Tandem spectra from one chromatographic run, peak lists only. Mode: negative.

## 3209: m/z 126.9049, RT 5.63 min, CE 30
126.906 (999)

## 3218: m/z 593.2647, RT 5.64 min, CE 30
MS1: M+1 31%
225.007 (90)
593.267 (999)

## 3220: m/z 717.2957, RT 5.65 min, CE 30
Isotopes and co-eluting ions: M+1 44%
173.046 (317)
177.018 (554)
335.078 (351)
351.071 (437)
381.206 (479)
555.255 (999)

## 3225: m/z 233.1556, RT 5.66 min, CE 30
233.153 (999)

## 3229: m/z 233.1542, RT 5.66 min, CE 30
150.291 (128)
233.156 (999)

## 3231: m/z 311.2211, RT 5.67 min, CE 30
249.128 (999)

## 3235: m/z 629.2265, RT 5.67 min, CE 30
161.023 (330)
289.119 (383)
468.180 (597)
629.229 (999)

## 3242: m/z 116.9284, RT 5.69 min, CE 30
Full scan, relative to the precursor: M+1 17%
100.925 (999)

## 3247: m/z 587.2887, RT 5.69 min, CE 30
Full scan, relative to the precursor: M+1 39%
161.022 (318)
587.289 (999)

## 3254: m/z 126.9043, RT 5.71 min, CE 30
126.903 (999)

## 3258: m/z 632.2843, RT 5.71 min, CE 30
161.024 (348)
588.291 (999)

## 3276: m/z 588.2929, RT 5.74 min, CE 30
161.024 (999)
588.290 (680)

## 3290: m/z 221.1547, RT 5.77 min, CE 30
205.125 (482)
221.154 (999)

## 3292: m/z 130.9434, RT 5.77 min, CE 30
100.933 (999)

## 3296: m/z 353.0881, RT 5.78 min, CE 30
191.055 (999)

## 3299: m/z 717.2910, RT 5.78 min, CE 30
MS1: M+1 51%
555.263 (999)
557.129 (152)

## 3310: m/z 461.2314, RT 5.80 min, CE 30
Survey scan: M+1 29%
293.211 (999)

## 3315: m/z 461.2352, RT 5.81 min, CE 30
293.214 (999)

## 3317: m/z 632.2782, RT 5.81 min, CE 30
557.184 (146)
588.290 (999)

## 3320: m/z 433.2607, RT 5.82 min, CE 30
145.028 (999)

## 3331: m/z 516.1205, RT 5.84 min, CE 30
179.036 (550)
180.037 (415)
191.057 (999)

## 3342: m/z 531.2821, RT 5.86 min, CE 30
249.185 (999)

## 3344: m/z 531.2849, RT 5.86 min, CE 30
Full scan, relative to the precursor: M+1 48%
249.187 (999)

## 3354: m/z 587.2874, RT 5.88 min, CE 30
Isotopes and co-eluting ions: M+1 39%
568.951 (208)
587.288 (999)

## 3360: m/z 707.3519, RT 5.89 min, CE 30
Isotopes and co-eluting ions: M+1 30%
263.203 (323)
397.135 (999)
415.147 (275)

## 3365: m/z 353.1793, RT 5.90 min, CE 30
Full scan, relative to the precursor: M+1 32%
183.013 (560)
191.056 (999)
353.180 (862)

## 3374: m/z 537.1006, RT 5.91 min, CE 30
375.072 (999)

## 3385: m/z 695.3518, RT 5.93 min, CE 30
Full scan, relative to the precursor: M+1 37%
251.204 (515)
397.138 (999)
415.146 (551)

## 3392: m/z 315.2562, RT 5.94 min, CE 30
140.386 (500)
315.256 (999)

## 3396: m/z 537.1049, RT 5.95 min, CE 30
375.070 (999)

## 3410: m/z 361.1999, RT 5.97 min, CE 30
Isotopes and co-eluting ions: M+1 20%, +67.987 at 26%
275.201 (999)

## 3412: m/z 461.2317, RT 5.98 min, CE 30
275.204 (296)
293.211 (999)

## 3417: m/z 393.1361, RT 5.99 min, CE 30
100.932 (999)

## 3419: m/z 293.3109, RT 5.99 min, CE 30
179.105 (442)
179.145 (549)
195.139 (999)

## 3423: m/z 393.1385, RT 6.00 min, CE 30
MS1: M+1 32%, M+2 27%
100.932 (360)
116.929 (999)

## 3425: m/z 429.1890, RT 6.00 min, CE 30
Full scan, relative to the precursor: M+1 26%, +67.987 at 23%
246.123 (564)
293.214 (999)

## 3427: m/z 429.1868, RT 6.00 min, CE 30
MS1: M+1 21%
293.214 (999)

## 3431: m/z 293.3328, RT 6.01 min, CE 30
167.105 (123)
167.112 (205)
195.139 (999)
205.123 (431)
221.158 (184)
223.132 (383)
275.199 (312)

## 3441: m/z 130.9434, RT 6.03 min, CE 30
100.934 (999)

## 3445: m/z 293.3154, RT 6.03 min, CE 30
121.100 (247)
167.107 (276)
195.138 (999)
205.125 (612)
275.201 (385)

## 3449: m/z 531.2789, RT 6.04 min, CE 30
249.185 (999)
461.251 (901)

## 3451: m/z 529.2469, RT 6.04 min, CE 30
175.038 (69)
429.232 (140)
461.257 (999)

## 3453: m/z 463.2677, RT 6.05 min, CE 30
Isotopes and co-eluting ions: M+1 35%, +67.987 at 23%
134.037 (356)
135.044 (338)
161.023 (238)
175.040 (496)
179.033 (211)
295.224 (161)
431.244 (480)
463.269 (999)

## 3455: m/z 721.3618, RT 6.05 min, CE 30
277.213 (865)
398.137 (755)
415.145 (999)

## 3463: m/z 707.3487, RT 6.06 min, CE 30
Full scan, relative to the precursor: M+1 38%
161.048 (262)
263.202 (924)
397.132 (999)

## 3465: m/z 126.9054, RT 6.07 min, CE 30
126.904 (999)

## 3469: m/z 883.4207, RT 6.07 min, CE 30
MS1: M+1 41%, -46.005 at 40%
559.189 (999)
577.193 (399)
714.199 (138)
837.416 (518)

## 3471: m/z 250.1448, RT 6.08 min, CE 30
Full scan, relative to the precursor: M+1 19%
250.145 (999)

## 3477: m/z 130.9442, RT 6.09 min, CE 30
100.932 (999)

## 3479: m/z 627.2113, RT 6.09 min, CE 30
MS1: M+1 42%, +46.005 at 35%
551.193 (999)
627.207 (671)

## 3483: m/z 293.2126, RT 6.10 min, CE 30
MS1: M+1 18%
195.139 (999)

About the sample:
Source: Ipomoea batatas
MS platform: Shimadzu LCMS-9030
Strain: Blesbok
Extract: 80% methanol
Material: leaves
Method: reversed-phase C18, negative mode, Shimadzu LCMS-9030 qTOF
Sample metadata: number: 3; chromatography: Reversed phase; Shim pack Velox C18 (100 x 2.1 mm, 2.7 um)
Title: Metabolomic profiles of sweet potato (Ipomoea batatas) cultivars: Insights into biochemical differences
